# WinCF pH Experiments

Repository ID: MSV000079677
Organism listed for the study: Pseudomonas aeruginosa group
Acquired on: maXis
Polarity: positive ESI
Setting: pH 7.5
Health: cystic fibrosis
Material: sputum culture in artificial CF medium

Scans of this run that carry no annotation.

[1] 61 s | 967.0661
1) 922.0101=100
2) 923.0089=45
3) 697.6289=14
4) 924.0336=13
5) 126.0521=13
6) 712.0623=11
7) 886.7766=11
8) 920.7054=11
9) 427.9079=10
10) 723.9561=10
11) 584.8972=10
12) 638.0799=9
13) 687.8819=9
14) 710.3978=9
15) 922.3105=9
16) 587.9587=8
17) 732.7972=8
18) 781.0094=8
19) 927.5337=8
20) 409.3951=8
21) 527.9821=8
22) 694.6080=8

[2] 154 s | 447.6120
1) 136.0606=100
2) 152.0560=68
3) 216.0872=40
4) 258.1452=16
5) 113.0530=15
6) 192.0766=15
7) 128.0755=14
8) 392.1965=14
9) 248.0858=14
10) 420.0861=14
11) 432.2157=14
12) 81.0311=13
13) 110.0687=13
14) 348.0760=13
15) 179.1199=13
16) 175.0384=13
17) 153.0529=13
18) 412.0418=13
19) 251.2108=12
20) 160.0695=12
21) 303.1826=12
22) 330.0689=12

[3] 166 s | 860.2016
1) 136.0613=100
2) 305.0521=43
3) 286.9717=27
4) 81.0312=24
5) 161.0567=22
6) 138.0576=22
7) 385.0687=20
8) 501.2132=19
9) 518.7600=19
10) 152.0542=19
11) 561.3194=19
12) 305.1033=18
13) 277.0545=18
14) 756.1349=18
15) 204.0851=18
16) 216.0860=18
17) 214.0986=17
18) 560.8909=17
19) 628.0972=17
20) 186.0725=16
21) 345.0345=16
22) 745.2424=16

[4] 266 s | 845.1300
1) 843.6215=100
2) 843.3831=66
3) 843.1277=40
4) 492.4317=17
5) 488.2925=15
6) 410.7237=14
7) 843.4648=14
8) 818.4969=11
9) 595.5218=11
10) 833.0629=10
11) 669.8179=10
12) 365.1283=10
13) 641.9223=10
14) 816.0533=10
15) 843.2164=10
16) 587.1641=10
17) 800.8217=10
18) 159.0877=10
19) 681.1216=10
20) 732.6955=9
21) 732.1252=9
22) 839.3629=9

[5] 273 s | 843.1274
1) 843.1297=100
2) 741.4000=60
3) 813.9592=55
4) 713.2389=46
5) 795.8397=44
6) 822.3799=43
7) 692.9434=42
8) 686.1368=41
9) 819.1452=41
10) 735.8033=40
11) 555.0404=38
12) 656.4272=38
13) 774.1753=38
14) 763.9551=35
15) 524.1935=35
16) 813.3298=35
17) 136.0748=34
18) 749.1927=34
19) 644.8970=33
20) 511.9551=32
21) 236.1110=31
22) 779.9658=31

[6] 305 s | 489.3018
1) 489.3022=100
2) 470.2838=45
3) 413.2631=28
4) 414.2871=21
5) 366.2157=17
6) 313.0854=17
7) 224.1528=16
8) 471.2851=16
9) 337.2514=15
10) 413.2134=15
11) 218.9896=15
12) 303.1865=15
13) 98.0166=14
14) 344.0865=14
15) 472.4409=14
16) 273.0066=14
17) 376.8401=14
18) 414.2636=13
19) 126.0344=13
20) 210.0923=13
21) 313.2156=13
22) 434.2567=13

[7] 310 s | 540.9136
1) 352.9467=100
2) 381.0294=99
3) 354.9462=86
4) 540.9135=59
5) 379.0333=49
6) 210.0667=34
7) 382.0350=31
8) 152.9982=29
9) 355.9510=24
10) 353.9541=22
11) 381.0807=22
12) 538.9138=20
13) 200.9533=20
14) 211.0736=18
15) 300.1260=17
16) 283.2796=15
17) 383.0392=15
18) 395.4828=14
19) 142.9395=13
20) 173.0847=13
21) 195.0713=13
22) 453.9568=13

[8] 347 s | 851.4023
1) 437.1913=100
2) 438.1931=23
3) 437.2511=13
4) 283.1122=13
5) 538.2399=11
6) 717.4087=11
7) 293.0037=11
8) 438.9948=11
9) 125.1010=11
10) 475.0492=11
11) 635.5268=11
12) 353.2502=10
13) 359.1439=10
14) 522.2655=10
15) 598.7955=10
16) 184.0727=10
17) 622.1381=10
18) 385.2559=10
19) 449.1317=10
20) 207.1348=10
21) 285.2434=10
22) 808.0129=9

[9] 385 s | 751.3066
1) 437.1934=100
2) 337.1040=49
3) 438.1998=39
4) 439.1991=12
5) 338.1073=11
6) 184.0737=7
7) 172.0767=6
8) 357.3605=6
9) 264.2685=6
10) 495.7100=6
11) 479.2568=6
12) 303.2069=5
13) 313.2680=5
14) 608.5831=5
15) 198.1288=5
16) 337.1841=5
17) 619.9883=5
18) 326.1695=5
19) 335.2240=5
20) 255.0408=5
21) 392.2934=5
22) 290.2033=5

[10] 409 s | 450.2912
1) 450.2892=100
2) 257.1116=18
3) 406.2341=17
4) 193.0029=15
5) 365.1321=13
6) 202.1332=13
7) 98.9852=12
8) 103.0568=12
9) 136.9295=12
10) 140.0642=12
11) 263.1678=12
12) 296.2965=11
13) 327.2727=11
14) 435.1883=11
15) 335.1117=11
16) 253.0923=10
17) 380.2200=10
18) 195.1157=10
19) 353.2653=10
20) 393.0780=10
21) 278.8706=10
22) 213.0354=10

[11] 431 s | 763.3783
1) 184.0725=100
2) 421.2292=52
3) 422.2455=30
4) 341.3039=21
5) 365.1346=18
6) 421.2889=11
7) 464.3177=11
8) 662.6149=11
9) 760.5815=11
10) 185.0755=9
11) 125.0011=9
12) 366.1403=9
13) 423.2828=9
14) 164.0069=9
15) 211.1105=9
16) 362.2815=9
17) 147.1312=8
18) 242.1482=8
19) 424.2321=8
20) 345.1750=8
21) 327.3700=8
22) 194.1314=8

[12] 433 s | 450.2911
1) 450.2890=100
2) 280.3000=27
3) 421.2511=17
4) 282.1801=16
5) 406.2266=13
6) 407.2310=13
7) 329.1873=13
8) 84.0798=13
9) 115.0998=13
10) 314.2893=13
11) 165.1160=12
12) 291.1321=12
13) 322.3290=12
14) 391.3589=11
15) 285.1362=11
16) 420.3228=11
17) 154.0685=11
18) 171.0847=11
19) 198.0897=10
20) 398.9137=10
21) 134.0949=10
22) 140.0666=10

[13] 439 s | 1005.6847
1) 524.3693=100
2) 525.3758=38
3) 526.2883=27
4) 482.3203=26
5) 341.3026=14
6) 184.0726=13
7) 524.4297=11
8) 483.3344=11
9) 310.3090=8
10) 854.6873=8
11) 527.2771=7
12) 184.1159=7
13) 506.3657=7
14) 104.1087=7
15) 526.3824=7
16) 546.3489=7
17) 504.3026=7
18) 570.3219=6
19) 746.5505=6
20) 456.9928=6
21) 912.4728=5
22) 302.2419=5

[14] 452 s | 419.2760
1) 419.2757=100
2) 81.0741=14
3) 112.0493=13
4) 125.0010=13
5) 375.2448=12
6) 173.0667=12
7) 208.1203=11
8) 118.0832=11
9) 95.0616=11
10) 276.2281=11
11) 264.2678=11
12) 135.1152=10
13) 267.0680=10
14) 375.8952=10
15) 178.0999=10
16) 95.0829=9
17) 243.0956=9
18) 171.0639=9
19) 399.2870=9
20) 107.0562=9
21) 109.1062=9
22) 175.0754=9

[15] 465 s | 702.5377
1) 184.0723=100
2) 339.2889=35
3) 340.2918=28
4) 702.5460=26
5) 564.5367=23
6) 364.2539=22
7) 321.2361=21
8) 503.3127=19
9) 405.2561=18
10) 251.2519=17
11) 378.2844=17
12) 561.5253=17
13) 311.2543=16
14) 135.1170=15
15) 659.2843=15
16) 403.3427=13
17) 565.5659=13
18) 660.2984=13
19) 407.3079=13
20) 139.1083=12
21) 321.1665=12
22) 367.2956=12

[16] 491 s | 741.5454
1) 184.0708=100
2) 81.0687=36
3) 599.5052=36
4) 204.0872=35
5) 682.4719=28
6) 605.5532=27
7) 600.5034=27
8) 601.4980=24
9) 602.5275=23
10) 741.5463=21
11) 558.4911=21
12) 604.5590=20
13) 683.4782=20
14) 177.1117=18
15) 318.1457=17
16) 139.1552=17
17) 171.1185=16
18) 306.8766=16
19) 391.3194=16
20) 137.0412=15
21) 430.3913=15
22) 540.3775=15

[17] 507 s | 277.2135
1) 149.0240=100
2) 121.0313=20
3) 148.0803=14
4) 137.0552=13
5) 132.0746=13
6) 118.0745=12
7) 92.0554=11
8) 151.0710=11
9) 133.1092=10
10) 152.0813=10
11) 154.0758=10
12) 201.0523=10
13) 166.1237=9
14) 163.1145=9
15) 204.1078=9
16) 243.1762=9
17) 233.1455=9
18) 129.0763=8
19) 207.0091=8
20) 219.0512=8
21) 180.1457=7
22) 120.0788=7

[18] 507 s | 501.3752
1) 501.3741=100
2) 165.0803=15
3) 155.0074=14
4) 118.0897=13
5) 191.1819=13
6) 231.1375=13
7) 89.0564=12
8) 176.1237=11
9) 156.0437=11
10) 196.9973=11
11) 133.0725=10
12) 209.1137=10
13) 286.3230=10
14) 343.2019=10
15) 405.3233=10
16) 318.1938=10
17) 121.1004=10
18) 176.0631=10
19) 324.3342=10
20) 322.3076=9
21) 457.3332=9
22) 441.2386=9

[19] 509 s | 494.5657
1) 494.5649=100
2) 133.0847=8
3) 242.2810=7
4) 175.1226=6
5) 165.1695=6
6) 249.1797=5
7) 240.2709=5
8) 441.2509=5
9) 89.0589=5
10) 101.0726=5
11) 125.0832=4
12) 184.0755=4
13) 153.0928=4
14) 143.9989=4
15) 296.2895=4
16) 179.1385=4
17) 140.0667=4
18) 177.1619=4
19) 487.1918=4
20) 97.1035=4
21) 112.0871=4
22) 176.1526=4

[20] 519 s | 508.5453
1) 508.5459=100
2) 256.2629=11
3) 284.2988=10
4) 257.2703=7
5) 184.0703=6
6) 254.2822=5
7) 283.1696=4
8) 486.3682=4
9) 99.0901=4
10) 147.1217=4
11) 282.3165=4
12) 250.2544=4
13) 189.1672=4
14) 372.0284=4
15) 186.0823=4
16) 228.2292=4
17) 298.3054=3
18) 505.4349=3
19) 155.0076=3
20) 337.3793=3
21) 118.0811=3
22) 140.0667=3

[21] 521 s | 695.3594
1) 637.3043=100
2) 638.3047=72
3) 184.0725=55
4) 581.2410=53
5) 582.2433=32
6) 337.0262=28
7) 552.5316=25
8) 659.2818=25
9) 551.5037=23
10) 144.0754=22
11) 692.3173=20
12) 332.1309=20
13) 377.2838=20
14) 525.1711=19
15) 140.0666=18
16) 265.1516=18
17) 327.1992=18
18) 149.1320=18
19) 691.3295=18
20) 311.2966=17
21) 124.0893=17
22) 232.0238=17

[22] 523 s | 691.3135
1) 691.3116=100
2) 184.0737=50
3) 549.4846=21
4) 550.5077=21
5) 552.5343=14
6) 209.1164=12
7) 185.0780=10
8) 551.4985=10
9) 239.2346=9
10) 248.1297=9
11) 619.8645=9
12) 97.8591=8
13) 553.5346=8
14) 135.1373=8
15) 614.2686=8
16) 688.4193=8
17) 559.2255=7
18) 366.2343=7
19) 397.2914=7
20) 364.3044=7
21) 671.3517=7
22) 629.5078=6

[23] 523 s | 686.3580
1) 669.3253=100
2) 369.1849=64
3) 613.2676=51
4) 670.3361=51
5) 283.1104=40
6) 184.0710=31
7) 181.0252=24
8) 370.1878=21
9) 557.2057=17
10) 162.0929=15
11) 339.1716=15
12) 133.0862=13
13) 549.4828=13
14) 280.2711=12
15) 350.2511=12
16) 669.1787=12
17) 245.0924=12
18) 269.2618=12
19) 275.1552=12
20) 363.3148=12
21) 324.1622=12
22) 373.2289=12

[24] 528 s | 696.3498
1) 659.2844=100
2) 637.3019=56
3) 184.0721=41
4) 581.2470=41
5) 660.2921=31
6) 552.5304=22
7) 337.0184=16
8) 525.1801=16
9) 582.2501=13
10) 125.0010=13
11) 292.3034=13
12) 659.1911=12
13) 331.1544=11
14) 693.6033=11
15) 268.1541=11
16) 581.3458=11
17) 638.3110=11
18) 317.2140=10
19) 335.2088=10
20) 309.1444=10
21) 348.2619=10
22) 142.0237=10

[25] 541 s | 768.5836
1) 184.0732=100
2) 768.5791=11
3) 627.5249=9
4) 185.0731=8
5) 341.2981=7
6) 625.5271=7
7) 146.9836=6
8) 339.2941=6
9) 628.5371=5
10) 631.3452=5
11) 97.0997=5
12) 709.5206=5
13) 441.2306=5
14) 601.6208=5
15) 626.5262=5
16) 204.9324=4
17) 726.5276=4
18) 584.5040=4
19) 587.5404=4
20) 316.1706=4
21) 324.8178=4
22) 529.3037=4

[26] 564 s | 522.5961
1) 522.5975=100
2) 270.3159=4
3) 506.5366=4
4) 381.3215=3
5) 105.0683=3
6) 282.3174=3
7) 371.8248=3
8) 110.0404=3
9) 139.1107=3
10) 224.2419=3
11) 431.3816=3
12) 271.3175=3
13) 505.1862=3
14) 350.3756=3
15) 115.0571=3
16) 505.3381=3
17) 252.2425=3
18) 158.0414=3
19) 162.1359=3
20) 231.0438=3
21) 449.3619=3
22) 163.0916=2

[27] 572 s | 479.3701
1) 254.2846=100
2) 464.5189=90
3) 230.2457=57
4) 228.2724=54
5) 258.2785=48
6) 477.3581=46
7) 445.4046=39
8) 479.3753=39
9) 242.2873=38
10) 137.0714=35
11) 419.3467=35
12) 367.2356=34
13) 418.3526=33
14) 339.3042=32
15) 107.0911=32
16) 477.3288=30
17) 87.1031=30
18) 133.1033=30
19) 167.1015=29
20) 464.3379=29
21) 170.1189=29
22) 214.2528=29

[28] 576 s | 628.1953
1) 355.0699=100
2) 299.0591=46
3) 356.0673=40
4) 223.0620=39
5) 285.0049=30
6) 224.0652=30
7) 297.0828=30
8) 357.0626=29
9) 281.0492=23
10) 225.0459=20
11) 360.0296=17
12) 359.0234=16
13) 165.1130=16
14) 266.9982=16
15) 283.0386=15
16) 626.5785=15
17) 150.0435=14
18) 282.0463=14
19) 305.1691=14
20) 429.0846=14
21) 101.0770=14
22) 124.0892=14

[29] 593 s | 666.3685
1) 621.3104=100
2) 622.3146=47
3) 509.1838=40
4) 565.2462=20
5) 335.1769=19
6) 510.1839=18
7) 271.2043=17
8) 279.1120=16
9) 453.1202=16
10) 566.2493=15
11) 433.1576=13
12) 623.3153=11
13) 223.0541=10
14) 280.1168=8
15) 264.2628=7
16) 522.4878=7
17) 233.2063=6
18) 523.4897=6
19) 211.2117=6
20) 215.1424=6
21) 524.5016=6
22) 454.1326=5

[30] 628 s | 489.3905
1) 489.3869=100
2) 124.0858=94
3) 114.0933=63
4) 451.3620=51
5) 132.1181=48
6) 442.2958=46
7) 189.1616=45
8) 487.4979=45
9) 138.1418=44
10) 431.3777=44
11) 383.3351=43
12) 389.3128=43
13) 444.3901=43
14) 403.3528=41
15) 401.3034=41
16) 425.7770=41
17) 433.4444=41
18) 166.0958=40
19) 118.0940=39
20) 123.1169=39
21) 270.3330=39
22) 121.0983=38

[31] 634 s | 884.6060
1) 884.6099=100
2) 305.9835=18
3) 184.0711=12
4) 758.5587=12
5) 274.2823=9
6) 186.1255=9
7) 761.5948=8
8) 124.0871=8
9) 119.0833=8
10) 452.5254=8
11) 880.4653=8
12) 585.4219=8
13) 255.2155=8
14) 839.5302=8
15) 306.0173=7
16) 115.1104=7
17) 381.2751=7
18) 308.8404=7
19) 607.5492=7
20) 225.1269=7
21) 783.5399=7
22) 627.4600=7

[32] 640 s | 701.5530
1) 184.0726=100
2) 337.2739=25
3) 339.2846=22
4) 340.2851=14
5) 364.2560=12
6) 95.0842=10
7) 559.5109=9
8) 97.0989=9
9) 109.0992=8
10) 605.5486=8
11) 376.2611=8
12) 284.2640=7
13) 338.2779=7
14) 276.2377=6
15) 283.2594=6
16) 132.1042=6
17) 161.0315=6
18) 175.1095=6
19) 124.9975=6
20) 359.1100=6
21) 228.0921=6
22) 253.1807=6

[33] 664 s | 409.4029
1) 242.2532=100
2) 265.2712=87
3) 109.0999=81
4) 264.2655=80
5) 86.1023=78
6) 107.0899=73
7) 151.0900=70
8) 297.1799=68
9) 407.2463=67
10) 75.9198=66
11) 252.2454=66
12) 221.1922=64
13) 352.3504=63
14) 407.1861=63
15) 161.1351=62
16) 333.3527=61
17) 361.1961=61
18) 250.2478=60
19) 303.1827=60
20) 101.0726=59
21) 252.2675=59
22) 149.1295=58

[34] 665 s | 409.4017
1) 85.0778=100
2) 184.0712=94
3) 343.3044=86
4) 98.0990=81
5) 166.1287=79
6) 393.3526=78
7) 155.0839=76
8) 228.1699=72
9) 158.1487=71
10) 119.0895=70
11) 149.0225=67
12) 279.2786=66
13) 311.1636=64
14) 356.1848=64
15) 49.0732=62
16) 254.2823=62
17) 137.1294=61
18) 145.1005=61
19) 95.0478=60
20) 202.1244=59
21) 97.0985=58
22) 179.1809=58

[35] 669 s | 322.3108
1) 322.3094=100
2) 97.0487=15
3) 278.1872=11
4) 137.0924=10
5) 320.3055=10
6) 223.1596=10
7) 201.1622=9
8) 252.1065=9
9) 225.1149=9
10) 302.2662=9
11) 219.0982=9
12) 109.0760=9
13) 127.0764=9
14) 191.1451=9
15) 221.0858=9
16) 305.2352=8
17) 153.0904=8
18) 189.1260=8
19) 240.1170=8
20) 241.1500=8
21) 268.1117=8
22) 304.1839=8

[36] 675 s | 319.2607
1) 213.1154=100
2) 123.0816=94
3) 105.0725=84
4) 97.0526=72
5) 213.1661=69
6) 136.0865=65
7) 149.1296=63
8) 225.1209=63
9) 242.1668=63
10) 201.1256=62
11) 220.1323=62
12) 205.1047=61
13) 317.1198=54
14) 98.0596=53
15) 176.1080=53
16) 236.1387=53
17) 237.1080=53
18) 183.1145=52
19) 205.0604=52
20) 278.1266=52
21) 177.1250=51
22) 134.0995=50

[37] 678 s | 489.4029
1) 482.5363=100
2) 483.5384=76
3) 487.4089=61
4) 124.0869=58
5) 484.5345=55
6) 111.1211=53
7) 487.5016=52
8) 205.0943=51
9) 270.1889=50
10) 433.4067=50
11) 480.5517=50
12) 130.1625=49
13) 226.2562=49
14) 486.4503=49
15) 219.1216=48
16) 121.0959=47
17) 439.3988=47
18) 476.5450=47
19) 242.2800=46
20) 248.1954=45
21) 94.0679=44
22) 171.1392=44

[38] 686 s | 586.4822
1) 308.2952=100
2) 586.4797=55
3) 307.3109=27
4) 325.3200=26
5) 309.2997=21
6) 584.6125=8
7) 444.3364=8
8) 158.0166=5
9) 541.4597=5
10) 159.1205=5
11) 327.3304=5
12) 548.0943=5
13) 308.3781=5
14) 326.3236=5
15) 583.5753=5
16) 311.7678=5
17) 544.4751=5
18) 79.0554=5
19) 183.1168=5
20) 265.2165=5
21) 373.2331=4
22) 236.7806=4

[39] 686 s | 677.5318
1) 677.5308=100
2) 675.4747=63
3) 184.0716=62
4) 674.6618=43
5) 675.6550=42
6) 132.1028=39
7) 163.1476=38
8) 303.2834=27
9) 264.2628=27
10) 177.1127=26
11) 454.4940=26
12) 330.3367=25
13) 674.5359=25
14) 138.1138=24
15) 295.1174=24
16) 675.5910=24
17) 125.0855=24
18) 538.5127=24
19) 283.2664=24
20) 607.3921=24
21) 663.4622=24
22) 658.6501=23

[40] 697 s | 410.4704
1) 410.4715=100
2) 408.4169=11
3) 284.3036=10
4) 207.1292=9
5) 137.0575=9
6) 109.0647=9
7) 109.1124=9
8) 261.2559=9
9) 285.1933=8
10) 117.0680=8
11) 184.0738=8
12) 189.0932=8
13) 132.1032=8
14) 107.0870=8
15) 253.2789=8
16) 270.2740=8
17) 408.3558=8
18) 155.0990=8
19) 331.2693=8
20) 408.7120=8
21) 270.3133=7
22) 301.2442=7

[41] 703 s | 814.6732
1) 184.0726=100
2) 264.2695=26
3) 616.5987=15
4) 185.0769=12
5) 355.0652=11
6) 634.5968=9
7) 617.6018=7
8) 247.2444=7
9) 752.5225=6
10) 303.0167=6
11) 356.0641=6
12) 811.6000=6
13) 131.0691=6
14) 634.6437=6
15) 812.5422=6
16) 366.3866=5
17) 531.4686=5
18) 605.5928=5
19) 236.2363=5
20) 146.9817=5
21) 299.0533=5
22) 164.0118=5

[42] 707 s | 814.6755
1) 184.0731=100
2) 616.6000=25
3) 355.0682=19
4) 264.2697=18
5) 634.6236=16
6) 635.6135=10
7) 796.6555=10
8) 359.0304=10
9) 415.0289=9
10) 239.0938=9
11) 797.6657=9
12) 164.0142=9
13) 475.0186=9
14) 617.6070=8
15) 104.1093=8
16) 613.5947=8
17) 359.1060=8
18) 81.0722=8
19) 97.0995=8
20) 420.2815=8
21) 633.5885=8
22) 299.0583=7

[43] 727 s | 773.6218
1) 184.0730=100
2) 185.0779=12
3) 629.5399=10
4) 773.6185=9
5) 627.5327=7
6) 769.5786=7
7) 385.2735=7
8) 129.0664=6
9) 633.5823=6
10) 124.9979=6
11) 629.5958=6
12) 147.0057=6
13) 631.5613=6
14) 255.2248=5
15) 171.1418=5
16) 361.2753=5
17) 635.5967=5
18) 144.1134=5
19) 401.4025=5
20) 630.5399=5
21) 634.5779=5
22) 98.9873=5

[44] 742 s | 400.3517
1) 400.3550=100
2) 106.0712=21
3) 93.0681=16
4) 278.1310=14
5) 259.1948=14
6) 385.3400=14
7) 384.3263=13
8) 135.1143=13
9) 259.1685=13
10) 361.1937=13
11) 385.1938=13
12) 149.1272=12
13) 218.1343=12
14) 259.1365=12
15) 275.0928=12
16) 124.0851=12
17) 98.9872=12
18) 135.0958=12
19) 149.0859=12
20) 213.1313=12
21) 233.1820=12
22) 121.0633=11

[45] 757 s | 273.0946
1) 148.0865=100
2) 230.1406=34
3) 149.0699=23
4) 159.0678=21
5) 104.0500=17
6) 189.1088=15
7) 213.1183=14
8) 171.0811=14
9) 214.1075=13
10) 115.9630=13
11) 132.0770=13
12) 228.1494=12
13) 161.1024=12
14) 190.0880=12
15) 187.1249=12
16) 211.1397=12
17) 229.1082=12
18) 173.0900=12
19) 124.1181=11
20) 125.0722=11
21) 150.0535=11
22) 157.1033=11

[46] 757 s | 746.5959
1) 184.0735=100
2) 605.5489=27
3) 185.0774=18
4) 213.1158=10
5) 177.1145=10
6) 603.5292=9
7) 746.6013=9
8) 149.0471=8
9) 186.0832=8
10) 341.3081=7
11) 744.6162=7
12) 606.5557=7
13) 125.1233=6
14) 542.5101=6
15) 508.5429=5
16) 357.0565=5
17) 607.5587=5
18) 163.1450=5
19) 349.3125=5
20) 609.3046=5
21) 165.0931=5
22) 241.1038=5

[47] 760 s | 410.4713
1) 410.4704=100
2) 242.2892=14
3) 118.0852=13
4) 124.0936=11
5) 155.1063=11
6) 135.1189=10
7) 335.2607=10
8) 149.0226=10
9) 270.3065=10
10) 103.0608=10
11) 364.3005=10
12) 137.0248=9
13) 161.0669=9
14) 256.8629=9
15) 214.2652=9
16) 395.3838=9
17) 213.7554=9
18) 101.0666=8
19) 184.0754=8
20) 97.0741=8
21) 154.8020=8
22) 176.1368=8

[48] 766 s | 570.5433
1) 311.2954=100
2) 568.5751=27
3) 300.2868=26
4) 312.2952=25
5) 508.5330=16
6) 120.0832=12
7) 370.3673=11
8) 149.1266=11
9) 282.2785=11
10) 265.0933=11
11) 135.1193=10
12) 79.0571=10
13) 291.2338=10
14) 283.3165=9
15) 133.1023=9
16) 316.2835=9
17) 511.5550=9
18) 530.5364=9
19) 532.5027=9
20) 193.1548=9
21) 103.0528=9
22) 266.2889=9

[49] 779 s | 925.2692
1) 922.0093=100
2) 371.0999=81
3) 355.0691=60
4) 446.1172=38
5) 923.0090=36
6) 429.0909=31
7) 299.0680=27
8) 445.1257=24
9) 356.0726=24
10) 359.0290=22
11) 221.0872=22
12) 223.0646=20
13) 372.1014=20
14) 503.1018=19
15) 281.0530=19
16) 431.0789=18
17) 361.0291=17
18) 357.0707=16
19) 324.7568=16
20) 298.0885=15
21) 447.1227=14
22) 341.0226=13

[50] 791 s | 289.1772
1) 124.0859=100
2) 166.0965=44
3) 190.0984=41
4) 125.0696=28
5) 125.0905=24
6) 148.0854=21
7) 187.0957=18
8) 138.1394=17
9) 186.0821=16
10) 192.1147=16
11) 149.0941=16
12) 218.1633=15
13) 163.1144=15
14) 83.8940=15
15) 93.0719=14
16) 155.0544=14
17) 109.1082=14
18) 282.0731=14
19) 190.1360=13
20) 244.1162=13
21) 84.0780=13
22) 231.1283=13

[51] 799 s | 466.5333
1) 466.5323=100
2) 184.0712=43
3) 86.0977=18
4) 159.0124=15
5) 192.0402=15
6) 250.0999=15
7) 452.4064=15
8) 189.0247=14
9) 214.1043=14
10) 177.0206=14
11) 185.0232=14
12) 270.0222=14
13) 225.9924=13
14) 325.2701=13
15) 268.3199=13
16) 185.0741=13
17) 295.1819=13
18) 311.0833=13
19) 314.9800=13
20) 297.9581=13
21) 162.9798=12
22) 194.0444=12

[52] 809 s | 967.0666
1) 922.0073=100
2) 745.1552=21
3) 923.0121=20
4) 190.0647=15
5) 922.1595=15
6) 324.3482=14
7) 923.9967=14
8) 772.8093=13
9) 815.7064=13
10) 839.0397=12
11) 852.3815=12
12) 281.8927=11
13) 864.5481=11
14) 564.1294=11
15) 328.1648=10
16) 612.6006=10
17) 814.8323=10
18) 868.8610=10
19) 669.6837=10
20) 264.2652=9
21) 629.8068=9
22) 231.2037=9

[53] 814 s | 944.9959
1) 576.6201=100
2) 944.9919=80
3) 829.7216=79
4) 765.6210=76
5) 268.1801=74
6) 357.9622=69
7) 808.9595=69
8) 843.6243=69
9) 844.2884=69
10) 798.7081=65
11) 785.6445=62
12) 807.7444=61
13) 781.2601=60
14) 723.8605=58
15) 322.9145=57
16) 166.0881=56
17) 533.1289=55
18) 920.8209=55
19) 230.0568=54
20) 876.6546=54
21) 941.9669=54
22) 318.8020=52

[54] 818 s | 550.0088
1) 115.9586=100
2) 133.9726=25
3) 526.9807=20
4) 435.0100=18
5) 362.3721=17
6) 385.9547=17
7) 202.8897=16
8) 350.2008=16
9) 471.9913=15
10) 166.9422=15
11) 451.9799=15
12) 464.3056=15
13) 488.3775=15
14) 509.0045=15
15) 452.9820=14
16) 266.9023=14
17) 382.1060=14
18) 527.4847=14
19) 409.1903=14
20) 436.8403=13
21) 508.4933=13
22) 434.3676=13
